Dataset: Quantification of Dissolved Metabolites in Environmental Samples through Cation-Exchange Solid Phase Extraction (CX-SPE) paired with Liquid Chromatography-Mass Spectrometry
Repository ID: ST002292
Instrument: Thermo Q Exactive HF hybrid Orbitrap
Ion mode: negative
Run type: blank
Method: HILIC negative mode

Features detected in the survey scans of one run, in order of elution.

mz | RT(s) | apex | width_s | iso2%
157.984 | 864 | 6.0e4 | 15 | -
134.864 | 865 | 8.6e4 | 5 | -
176.046 | 865 | 4.5e4 | 16 | -
66.009 | 866 | 2.3e5 | 14 | -
79.029 | 866 | 5.0e4 | 12 | -
222.004 | 866 | 4.5e4 | 8 | -
157.011 | 867 | 6.7e4 | 15 | -
215.010 | 868 | 4.3e4 | 87 | -
182.009 | 869 | 1.3e5 | 12 | -
61.116 | 870 | 1.4e5 | 13 | -
91.021 | 870 | 1.1e5 | 107 | -
61.017 | 870 | 9.9e4 | 11 | -
212.131 | 870 | 6.7e4 | 23 | -
204.497 | 872 | 1.2e5 | 14 | -
120.019 | 872 | 7.8e4 | 8 | -
126.030 | 872 | 4.5e4 | 23 | -
125.899 | 873 | 6.3e4 | 22 | -
115.029 | 873 | 5.1e4 | 29 | -
107.986 | 875 | 1.1e5 | 18 | -
69.008 | 875 | 1.0e5 | 10 | -
110.043 | 875 | 7.8e4 | 9 | -
160.062 | 875 | 7.7e4 | 17 | -
370.864 | 875 | 5.5e4 | 13 | -
151.062 | 875 | 5.4e4 | 8 | -
116.034 | 875 | 4.2e4 | 27 | -
66.009 | 876 | 3.5e5 | 7 | -
108.019 | 876 | 2.7e5 | 7 | -
93.008 | 876 | 2.2e5 | 9 | -
65.997 | 876 | 1.8e5 | 7 | -
172.062 | 876 | 1.6e5 | 8 | -
121.040 | 876 | 1.6e5 | 11 | -
187.062 | 876 | 1.5e5 | 8 | -
116.024 | 876 | 1.4e5 | 8 | -
161.046 | 876 | 1.4e5 | 9 | -
111.019 | 876 | 1.4e5 | 9 | -
198.078 | 876 | 1.4e5 | 32 | -
67.029 | 876 | 1.2e5 | 26 | -
133.040 | 876 | 1.1e5 | 9 | -
210.078 | 876 | 1.1e5 | 8 | -
152.046 | 876 | 1.1e5 | 17 | -
201.078 | 876 | 1.0e5 | 8 | -
139.051 | 876 | 9.5e4 | 8 | -
84.019 | 876 | 8.9e4 | 7 | -
94.004 | 876 | 8.4e4 | 17 | -
135.067 | 876 | 8.1e4 | 17 | -
76.987 | 876 | 7.9e4 | 5 | -
127.050 | 876 | 7.9e4 | 7 | -
162.078 | 876 | 5.9e4 | 23 | -
212.020 | 876 | 5.8e4 | 9 | -
199.062 | 876 | 5.4e4 | 23 | -
185.046 | 876 | 5.2e4 | 6 | -
149.054 | 876 | 4.8e4 | 6 | -
95.060 | 876 | 4.7e4 | 77 | -
241.085 | 876 | 4.4e4 | 8 | -
61.027 | 877 | 6.3e4 | 14 | -
215.057 | 877 | 4.2e4 | 16 | -
150.962 | 878 | 8.8e4 | 16 | -
216.934 | 878 | 8.6e4 | 15 | -
256.927 | 878 | 6.9e4 | 12 | -
158.016 | 878 | 4.1e4 | 11 | -
366.927 | 879 | 5.6e4 | 15 | -
110.969 | 880 | 1.3e5 | 15 | -
61.017 | 880 | 8.8e4 | 15 | -
90.991 | 880 | 6.7e4 | 18 | -
222.008 | 880 | 5.1e4 | 18 | -
200.965 | 881 | 1.4e5 | 9 | -
340.931 | 881 | 6.3e4 | 12 | -
188.094 | 881 | 4.5e4 | 15 | -
226.074 | 881 | 4.0e4 | 24 | -
262.954 | 882 | 1.4e5 | 13 | -
61.116 | 882 | 1.3e5 | 7 | -
287.954 | 882 | 1.1e5 | 16 | -
209.976 | 882 | 8.4e4 | 15 | -
289.950 | 882 | 5.7e4 | 13 | -
292.894 | 882 | 4.1e4 | 15 | -
76.003 | 883 | 9.5e4 | 15 | -
66.009 | 884 | 2.4e5 | 8 | -
107.024 | 884 | 2.3e5 | 9 | -
224.906 | 884 | 2.0e5 | 16 | -
65.997 | 884 | 1.7e5 | 7 | -
264.899 | 884 | 1.1e5 | 21 | -
184.062 | 884 | 1.1e5 | 19 | -
108.056 | 884 | 9.3e4 | 21 | -
69.008 | 884 | 8.8e4 | 8 | -
140.046 | 884 | 8.5e4 | 6 | -
161.083 | 884 | 7.6e4 | 6 | -
330.871 | 884 | 6.8e4 | 18 | -
142.040 | 884 | 6.7e4 | 7 | -
169.051 | 884 | 5.9e4 | 21 | -
117.020 | 884 | 5.8e4 | 4 | -
205.073 | 884 | 5.7e4 | 44 | -
252.902 | 884 | 5.6e4 | 12 | -
255.100 | 884 | 5.1e4 | 68 | -
243.088 | 884 | 5.0e4 | 18 | -
217.072 | 884 | 4.5e4 | 32 | -
241.085 | 884 | 4.4e4 | 6 | -
135.019 | 884 | 4.1e4 | 12 | -
350.870 | 885 | 4.8e4 | 22 | -
143.035 | 885 | 4.8e4 | 6 | -
199.073 | 885 | 4.4e4 | 5 | -
